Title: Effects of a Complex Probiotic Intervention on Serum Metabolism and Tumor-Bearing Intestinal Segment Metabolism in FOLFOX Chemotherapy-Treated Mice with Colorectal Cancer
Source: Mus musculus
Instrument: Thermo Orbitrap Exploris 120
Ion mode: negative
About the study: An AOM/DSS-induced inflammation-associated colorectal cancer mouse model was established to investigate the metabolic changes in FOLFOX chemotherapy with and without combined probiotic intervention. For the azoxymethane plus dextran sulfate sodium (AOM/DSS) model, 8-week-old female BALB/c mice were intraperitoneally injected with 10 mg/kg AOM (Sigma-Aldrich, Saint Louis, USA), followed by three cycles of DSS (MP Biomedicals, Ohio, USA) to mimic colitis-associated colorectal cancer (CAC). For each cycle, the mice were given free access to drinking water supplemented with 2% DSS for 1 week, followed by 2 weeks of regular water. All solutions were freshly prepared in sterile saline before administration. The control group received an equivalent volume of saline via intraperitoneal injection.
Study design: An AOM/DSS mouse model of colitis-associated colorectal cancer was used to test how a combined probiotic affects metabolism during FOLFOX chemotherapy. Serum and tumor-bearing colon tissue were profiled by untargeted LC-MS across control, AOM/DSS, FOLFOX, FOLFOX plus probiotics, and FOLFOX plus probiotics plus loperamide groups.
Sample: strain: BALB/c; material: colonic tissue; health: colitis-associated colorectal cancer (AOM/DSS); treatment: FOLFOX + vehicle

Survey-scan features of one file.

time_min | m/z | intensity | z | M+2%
1.59 | 458.347 | 1.9e5 | - | -
1.59 | 392.210 | 1.5e5 | - | -
1.59 | 443.255 | 1.3e5 | - | -
1.60 | 467.300 | 7.4e5 | 1 | -
1.60 | 288.618 | 6.9e5 | 2 | -
1.60 | 871.690 | 4.9e5 | 1 | -
1.60 | 407.279 | 4.2e5 | 1 | -
1.60 | 268.059 | 4.2e5 | - | -
1.60 | 874.662 | 3.7e5 | 1 | -
1.60 | 265.084 | 2.7e5 | - | -
1.60 | 182.075 | 2.4e5 | - | -
1.60 | 223.075 | 2.2e5 | - | -
1.60 | 847.641 | 2.1e5 | 1 | 37
1.60 | 241.040 | 2.0e5 | - | -
1.60 | 284.033 | 1.6e5 | - | -
1.60 | 503.266 | 1.5e5 | - | -
1.60 | 470.275 | 1.2e5 | - | -
1.60 | 257.014 | 1.1e5 | - | -
1.60 | 281.059 | 1.1e5 | - | -
1.60 | 184.097 | 9.3e4 | - | -
1.60 | 331.042 | 9.0e4 | - | -
1.60 | 243.037 | 8.0e4 | - | -
1.60 | 188.012 | 7.1e4 | - | -
1.60 | 116.025 | 7.0e4 | - | -
1.60 | 489.282 | 6.7e4 | - | -
1.61 | 869.673 | 5.6e5 | 1 | -
1.61 | 188.092 | 4.1e5 | - | -
1.61 | 872.648 | 3.4e5 | 1 | -
1.61 | 845.627 | 2.0e5 | 1 | -
1.61 | 270.046 | 1.6e5 | - | -
1.61 | 180.033 | 1.4e5 | - | -
1.61 | 248.079 | 1.3e5 | - | -
1.61 | 98.020 | 1.1e5 | - | -
1.61 | 867.657 | 1.0e5 | - | -
1.61 | 224.004 | 8.6e4 | - | -
1.61 | 143.071 | 8.1e4 | - | -
1.62 | 739.550 | 1.7e5 | - | -
1.62 | 176.038 | 1.6e5 | - | -
1.62 | 243.027 | 1.3e5 | - | -
1.62 | 843.658 | 1.0e5 | - | -
1.62 | 310.114 | 8.4e4 | - | -
1.63 | 763.595 | 5.6e5 | 1 | -
1.63 | 172.097 | 3.0e5 | - | -
1.63 | 767.574 | 1.8e5 | - | -
1.63 | 844.611 | 1.2e5 | - | -
1.63 | 841.643 | 1.0e5 | - | -
1.63 | 238.019 | 6.9e4 | - | -
1.65 | 333.111 | 2.4e5 | - | -
1.65 | 396.107 | 1.7e5 | - | -
1.65 | 354.039 | 1.5e5 | - | -
1.65 | 244.057 | 7.1e4 | - | -
1.65 | 74.962 | 6.8e4 | - | -
1.65 | 491.803 | 6.7e4 | - | -
1.65 | 273.006 | 6.3e4 | - | -
1.66 | 159.029 | 3.4e5 | - | -
1.66 | 192.958 | 2.4e5 | - | -
1.66 | 433.845 | 1.9e5 | - | -
1.66 | 195.932 | 1.7e5 | - | -
1.66 | 818.591 | 1.6e5 | - | -
1.66 | 815.626 | 1.4e5 | - | -
1.66 | 417.871 | 1.2e5 | - | -
1.66 | 390.852 | 1.0e5 | - | -
1.66 | 817.642 | 9.6e4 | - | -
1.66 | 332.894 | 9.5e4 | - | -
1.66 | 348.868 | 7.9e4 | - | -
1.66 | 534.796 | 6.6e4 | - | -
1.66 | 219.040 | 6.4e4 | - | -
1.67 | 117.055 | 7.6e5 | - | -
1.67 | 177.040 | 4.7e5 | - | -
1.67 | 206.974 | 4.7e5 | - | -
1.67 | 199.037 | 3.5e5 | - | -
1.67 | 222.951 | 2.8e5 | - | -
1.67 | 164.056 | 2.4e5 | - | -
1.67 | 294.049 | 2.4e5 | - | -
1.67 | 258.072 | 2.2e5 | - | -
1.67 | 159.965 | 2.0e5 | - | -
1.67 | 223.019 | 1.9e5 | - | -
1.67 | 163.061 | 1.7e5 | - | -
1.67 | 227.201 | 1.7e5 | - | -
1.67 | 196.001 | 1.5e5 | - | -
1.67 | 525.364 | 1.4e5 | - | -
1.67 | 95.976 | 1.3e5 | - | -
1.67 | 208.060 | 1.1e5 | - | -
1.67 | 449.819 | 1.0e5 | - | -
1.67 | 201.034 | 1.0e5 | - | -
1.67 | 283.190 | 9.8e4 | - | -
1.67 | 110.036 | 8.1e4 | - | -
1.67 | 207.050 | 7.6e4 | - | -
1.67 | 262.954 | 7.1e4 | - | -
1.67 | 190.859 | 6.3e4 | - | -
1.68 | 321.067 | 3.8e5 | - | -
1.68 | 235.973 | 3.6e5 | - | -
1.68 | 112.015 | 2.0e5 | - | -
1.68 | 179.955 | 1.7e5 | - | -
1.68 | 213.066 | 1.6e5 | - | -
1.68 | 256.012 | 1.3e5 | - | -
1.68 | 365.232 | 1.1e5 | - | -
1.68 | 181.952 | 8.5e4 | - | -
1.68 | 198.975 | 7.9e4 | - | -
1.68 | 434.238 | 7.7e4 | - | -
1.68 | 216.880 | 7.4e4 | - | -
1.68 | 518.822 | 7.2e4 | - | -
1.68 | 286.002 | 7.1e4 | - | -
1.69 | 792.584 | 7.2e5 | 1 | -
1.69 | 787.594 | 7.2e5 | 1 | -
1.69 | 790.570 | 4.7e5 | 1 | -
1.69 | 272.056 | 2.3e5 | - | -
1.69 | 248.012 | 1.9e5 | - | -
1.69 | 285.206 | 1.5e5 | - | -
1.69 | 252.072 | 1.2e5 | - | -
1.69 | 296.045 | 7.9e4 | - | -
1.70 | 275.031 | 4.8e5 | - | -
1.70 | 253.049 | 2.1e5 | - | -
1.70 | 291.005 | 1.9e5 | - | -
1.70 | 161.035 | 1.4e5 | - | -
1.70 | 142.050 | 1.4e5 | - | -
1.70 | 327.134 | 1.3e5 | - | -
1.70 | 441.239 | 1.2e5 | - | -
1.70 | 148.043 | 1.1e5 | - | -
1.70 | 158.082 | 9.3e4 | - | -
1.70 | 240.098 | 8.5e4 | - | -
1.70 | 163.014 | 8.4e4 | - | -
1.70 | 453.153 | 7.9e4 | - | -
1.70 | 147.012 | 7.9e4 | - | -
1.70 | 254.948 | 7.5e4 | - | -
1.70 | 151.040 | 7.4e4 | - | -
1.70 | 237.061 | 7.2e4 | - | -
1.70 | 323.072 | 6.7e4 | - | -
1.71 | 775.595 | 2.1e5 | 1 | -
1.71 | 97.040 | 1.9e5 | - | -
1.71 | 934.505 | 1.4e5 | - | -
1.71 | 390.194 | 1.3e5 | - | -
1.71 | 301.068 | 1.3e5 | - | -
1.71 | 98.021 | 1.2e5 | - | -
1.71 | 795.494 | 1.1e5 | - | -
1.71 | 487.266 | 1.0e5 | - | -
1.71 | 233.154 | 8.8e4 | - | -
1.71 | 382.079 | 7.5e4 | - | -
1.71 | 200.049 | 6.3e4 | - | -
1.72 | 115.040 | 8.5e5 | - | -
1.72 | 849.531 | 8.1e5 | 1 | -
1.72 | 865.504 | 6.2e5 | 1 | -
1.72 | 859.555 | 6.1e5 | 1 | -
1.72 | 846.558 | 5.3e5 | 1 | -
1.72 | 845.558 | 4.5e5 | - | -
1.72 | 800.589 | 4.5e5 | 1 | -
1.72 | 84.732 | 4.2e5 | - | -
1.72 | 822.511 | 4.1e5 | 1 | 37
1.72 | 84.951 | 3.5e5 | - | -
1.72 | 862.530 | 3.3e5 | 1 | -
1.72 | 838.485 | 2.9e5 | 1 | 47
1.72 | 296.099 | 2.9e5 | - | -
1.72 | 687.546 | 2.1e5 | - | -
1.72 | 950.481 | 2.0e5 | 1 | -
1.72 | 805.601 | 1.9e5 | - | -
1.72 | 848.534 | 1.9e5 | - | -
1.72 | 861.533 | 1.9e5 | - | -
1.72 | 616.469 | 1.8e5 | - | -
1.72 | 465.284 | 1.6e5 | - | -
1.72 | 157.994 | 1.3e5 | - | -
1.72 | 361.124 | 1.2e5 | - | -
1.72 | 819.492 | 1.1e5 | - | -
1.72 | 923.462 | 1.1e5 | - | -
1.72 | 122.024 | 9.0e4 | - | -
1.72 | 136.991 | 8.8e4 | - | -
1.72 | 276.072 | 8.7e4 | - | -
1.72 | 217.024 | 7.0e4 | - | -
1.72 | 468.259 | 6.6e4 | - | -
1.74 | 762.540 | 7.7e5 | - | -
1.74 | 299.072 | 3.6e5 | - | -
1.74 | 630.374 | 2.8e5 | - | -
1.74 | 819.539 | 2.6e5 | - | -
1.74 | 735.519 | 2.6e5 | 1 | -
1.74 | 835.511 | 2.0e5 | - | -
1.74 | 903.590 | 1.9e5 | - | -
1.74 | 294.178 | 1.6e5 | - | -
1.74 | 633.350 | 1.4e5 | - | -
1.74 | 158.061 | 1.4e5 | - | -
1.74 | 841.567 | 9.1e4 | - | -
1.74 | 119.034 | 8.3e4 | - | -
1.74 | 193.001 | 7.2e4 | - | -
1.75 | 300.065 | 9.1e5 | - | -
1.75 | 747.563 | 6.6e5 | 1 | -
1.75 | 629.319 | 5.3e5 | 1 | -
1.75 | 750.539 | 3.1e5 | 1 | -
1.75 | 266.041 | 2.1e5 | - | -
1.75 | 177.990 | 1.7e5 | - | -
1.75 | 80.965 | 1.5e5 | - | -
1.75 | 723.518 | 1.3e5 | - | -
1.75 | 146.028 | 1.2e5 | - | -
1.75 | 220.995 | 1.1e5 | - | -
1.75 | 225.051 | 6.7e4 | - | -
1.76 | 578.300 | 6.7e5 | - | -
1.76 | 604.323 | 5.4e5 | - | -
1.76 | 154.947 | 4.2e5 | - | -
1.76 | 240.035 | 3.4e5 | - | -
1.76 | 733.548 | 3.4e5 | - | -
1.76 | 564.365 | 2.7e5 | - | -
1.76 | 492.344 | 2.6e5 | - | -
1.76 | 929.516 | 2.5e5 | 1 | -
1.76 | 706.270 | 2.1e5 | - | -
1.76 | 173.035 | 1.9e5 | - | -
1.76 | 119.016 | 1.8e5 | - | -
1.76 | 628.323 | 1.6e5 | - | -
1.76 | 170.035 | 1.4e5 | - | -
1.76 | 112.003 | 1.1e5 | - | -
1.76 | 325.062 | 1.1e5 | - | -
1.76 | 154.050 | 1.0e5 | - | -
1.76 | 137.996 | 1.0e5 | - | -
1.76 | 254.220 | 9.7e4 | - | -
1.76 | 100.029 | 7.2e4 | - | -
1.76 | 275.044 | 6.8e4 | - | -
1.77 | 143.991 | 6.4e5 | - | -
1.77 | 236.991 | 6.1e5 | 1 | -
1.77 | 172.957 | 5.5e5 | - | -
1.77 | 490.329 | 4.2e5 | - | -
1.77 | 277.064 | 4.1e5 | - | -
1.77 | 690.296 | 2.6e5 | - | -
1.77 | 684.346 | 2.3e5 | - | -
1.77 | 211.946 | 2.1e5 | - | -
1.77 | 138.055 | 2.0e5 | - | -
1.77 | 199.087 | 2.0e5 | - | -
1.77 | 700.320 | 1.7e5 | - | -
1.77 | 245.894 | 1.3e5 | - | -
1.77 | 254.960 | 8.5e4 | - | -
1.77 | 933.546 | 7.7e4 | - | -
1.77 | 117.954 | 7.6e4 | - | -
1.77 | 196.993 | 7.3e4 | - | -
1.78 | 219.977 | 5.9e5 | - | -
1.78 | 905.515 | 5.9e5 | 1 | -
1.78 | 585.351 | 4.8e5 | - | -
1.78 | 229.155 | 4.2e5 | - | -
1.78 | 203.999 | 4.0e5 | - | -
1.78 | 869.553 | 3.5e5 | 1 | -
1.78 | 371.242 | 3.3e5 | - | -
1.78 | 243.898 | 3.0e5 | - | -
1.78 | 283.027 | 2.4e5 | - | -
1.78 | 101.980 | 2.3e5 | - | -
1.78 | 174.992 | 2.2e5 | - | -
1.78 | 234.975 | 1.9e5 | - | -
1.78 | 219.175 | 1.7e5 | - | -
1.78 | 181.009 | 1.2e5 | - | -
1.78 | 286.002 | 1.0e5 | - | -
1.78 | 318.994 | 9.9e4 | - | -
1.78 | 232.979 | 8.3e4 | - | -
1.78 | 249.025 | 7.9e4 | - | -
1.79 | 488.313 | 8.2e5 | - | -
1.79 | 541.324 | 7.5e5 | - | -
1.79 | 467.300 | 5.6e5 | 1 | -
1.79 | 549.290 | 5.3e5 | - | -
1.79 | 99.006 | 4.9e5 | - | -
1.79 | 556.319 | 4.5e5 | - | -
1.79 | 327.092 | 4.2e5 | - | -
1.79 | 546.315 | 3.3e5 | - | -
1.79 | 527.310 | 2.6e5 | - | -
1.79 | 299.005 | 2.6e5 | - | -
1.79 | 407.279 | 2.2e5 | - | -
1.79 | 434.238 | 1.8e5 | - | -
1.79 | 867.538 | 1.8e5 | - | -
1.79 | 87.020 | 1.2e5 | - | -
1.79 | 203.029 | 9.2e4 | - | -
1.80 | 485.090 | 9.3e5 | 1 | -
1.80 | 293.175 | 7.1e5 | - | -
1.80 | 907.530 | 5.8e5 | 1 | -
1.80 | 210.016 | 5.1e5 | - | -
1.80 | 486.297 | 4.0e5 | - | -
1.80 | 88.004 | 3.8e5 | - | -
1.80 | 255.046 | 3.4e5 | - | -
1.80 | 179.037 | 1.7e5 | - | -
1.80 | 209.045 | 1.6e5 | - | -
1.80 | 269.248 | 1.1e5 | - | -
1.80 | 197.056 | 1.0e5 | - | -
1.80 | 113.035 | 1.0e5 | - | -
1.80 | 166.983 | 9.6e4 | - | -
1.80 | 136.026 | 8.9e4 | - | -
1.80 | 242.175 | 8.7e4 | - | -
1.80 | 316.034 | 8.4e4 | - | -
1.80 | 380.028 | 8.3e4 | - | -
1.80 | 127.001 | 7.8e4 | - | -
1.81 | 98.395 | 8.7e5 | - | -
1.81 | 525.293 | 8.6e5 | 1 | -
1.81 | 967.549 | 7.6e5 | 1 | -
1.81 | 970.522 | 4.4e5 | 1 | -
1.81 | 983.524 | 4.3e5 | - | -
1.81 | 913.576 | 4.0e5 | 1 | -
1.81 | 83.025 | 3.9e5 | - | -
1.81 | 520.256 | 3.8e5 | - | -
1.81 | 98.506 | 3.8e5 | - | -
1.81 | 484.279 | 3.4e5 | - | -
1.81 | 986.496 | 3.1e5 | 1 | -
1.81 | 247.111 | 2.9e5 | - | -
1.81 | 585.254 | 2.3e5 | - | -
1.81 | 642.274 | 2.3e5 | - | -
1.81 | 648.226 | 2.2e5 | - | -
1.81 | 536.230 | 2.2e5 | - | -
1.81 | 86.024 | 2.1e5 | - | -
1.81 | 620.286 | 1.9e5 | - | -
1.81 | 392.032 | 1.9e5 | - | -
1.81 | 725.394 | 1.9e5 | - | -
1.81 | 626.302 | 1.8e5 | - | -
1.81 | 601.227 | 1.7e5 | - | -
1.81 | 654.322 | 1.7e5 | - | -
1.81 | 213.087 | 1.6e5 | - | -
1.81 | 206.020 | 1.3e5 | - | -
1.81 | 645.252 | 1.2e5 | - | -
1.81 | 98.028 | 1.1e5 | - | -
1.81 | 305.055 | 1.1e5 | - | -
1.81 | 336.060 | 1.1e5 | - | -
1.81 | 386.075 | 1.0e5 | - | -
1.81 | 143.020 | 9.2e4 | - | -
1.81 | 156.001 | 9.0e4 | - | -
1.81 | 241.216 | 8.7e4 | - | -
1.81 | 417.320 | 8.5e4 | - | -
1.81 | 248.033 | 7.8e4 | - | -
1.81 | 110.024 | 7.4e4 | - | -
1.82 | 450.297 | 9.4e5 | 1 | -
1.82 | 226.082 | 6.3e5 | - | -
1.82 | 286.103 | 3.5e5 | - | -
1.82 | 272.033 | 2.2e5 | - | -
1.82 | 423.154 | 1.8e5 | - | -
1.82 | 551.085 | 1.7e5 | - | -
1.82 | 227.066 | 1.2e5 | - | -
1.82 | 321.050 | 1.2e5 | - | -
1.82 | 273.065 | 1.1e5 | - | -
1.82 | 270.108 | 1.1e5 | - | -
1.82 | 221.154 | 1.0e5 | - | -
1.82 | 236.104 | 9.4e4 | - | -
1.83 | 596.285 | 8.9e5 | 1 | -
1.83 | 599.259 | 7.4e5 | 1 | -
1.83 | 453.164 | 6.6e5 | - | -
1.83 | 488.089 | 5.8e5 | 1 | -
1.83 | 615.233 | 4.9e5 | - | -
1.83 | 612.259 | 4.5e5 | 1 | -
1.83 | 142.025 | 4.0e5 | - | -
1.83 | 545.259 | 3.9e5 | - | -
1.83 | 179.032 | 3.5e5 | - | -
1.83 | 258.054 | 2.7e5 | - | -
1.83 | 145.014 | 2.4e5 | - | -
1.83 | 536.262 | 2.1e5 | - | -
1.83 | 350.057 | 1.8e5 | - | -
1.83 | 356.170 | 1.8e5 | - | -
1.83 | 190.017 | 1.7e5 | - | -
1.83 | 429.061 | 1.5e5 | - | -
1.83 | 395.032 | 1.5e5 | - | -
1.83 | 166.062 | 1.4e5 | - | -
1.83 | 939.518 | 1.4e5 | - | -
1.83 | 146.024 | 1.4e5 | - | -
1.83 | 238.988 | 1.1e5 | - | -
1.83 | 250.144 | 1.0e5 | - | -
1.83 | 206.045 | 9.9e4 | - | -
1.83 | 122.024 | 9.6e4 | - | -
1.83 | 367.098 | 9.5e4 | - | -
1.85 | 608.391 | 8.5e5 | - | -
1.85 | 458.263 | 3.8e5 | - | -
1.85 | 494.240 | 3.3e5 | - | -
1.85 | 622.210 | 2.9e5 | - | -
1.85 | 614.329 | 2.0e5 | - | -
1.85 | 254.032 | 1.9e5 | - | -
1.85 | 552.329 | 1.9e5 | - | -
1.85 | 856.507 | 1.7e5 | - | -
1.85 | 628.307 | 1.6e5 | - | -
1.85 | 220.036 | 1.1e5 | - | -
1.85 | 213.051 | 1.1e5 | - | -
1.85 | 164.035 | 9.5e4 | - | -
1.86 | 588.314 | 7.7e5 | - | -
1.86 | 838.557 | 3.8e5 | 1 | -
1.86 | 626.343 | 3.6e5 | - | -
1.86 | 611.365 | 3.3e5 | - | -
1.86 | 95.025 | 2.8e5 | - | -
1.86 | 832.507 | 2.6e5 | - | -
1.86 | 808.510 | 1.9e5 | - | -
1.86 | 148.040 | 1.6e5 | - | -
1.87 | 606.375 | 6.3e5 | - | -
1.87 | 602.344 | 3.2e5 | - | -
1.87 | 422.266 | 2.7e5 | - | -
1.87 | 434.266 | 2.6e5 | - | -
1.87 | 806.496 | 2.2e5 | - | -
1.87 | 188.981 | 1.4e5 | - | -
1.87 | 241.046 | 1.2e5 | - | -
1.88 | 152.023 | 9.0e5 | - | -
1.88 | 108.020 | 8.7e5 | - | -
1.88 | 680.352 | 8.1e5 | - | -
1.88 | 670.327 | 6.9e5 | - | -
1.88 | 686.301 | 6.3e5 | - | -
1.88 | 667.353 | 5.8e5 | - | -
1.88 | 666.357 | 5.1e5 | - | -
1.88 | 325.040 | 4.8e5 | - | -
1.88 | 250.950 | 4.7e5 | - | -
1.88 | 508.339 | 3.9e5 | - | -
1.88 | 233.029 | 3.7e5 | - | -
1.88 | 683.326 | 3.4e5 | - | -
1.88 | 251.977 | 3.2e5 | - | -
1.88 | 621.386 | 3.2e5 | - | -
1.88 | 261.090 | 3.0e5 | - | -
1.88 | 604.358 | 3.0e5 | - | -
1.88 | 341.014 | 3.0e5 | - | -
1.88 | 293.036 | 2.2e5 | - | -
1.88 | 643.308 | 2.2e5 | - | -
1.88 | 682.331 | 2.2e5 | - | -
1.88 | 309.014 | 2.0e5 | - | -
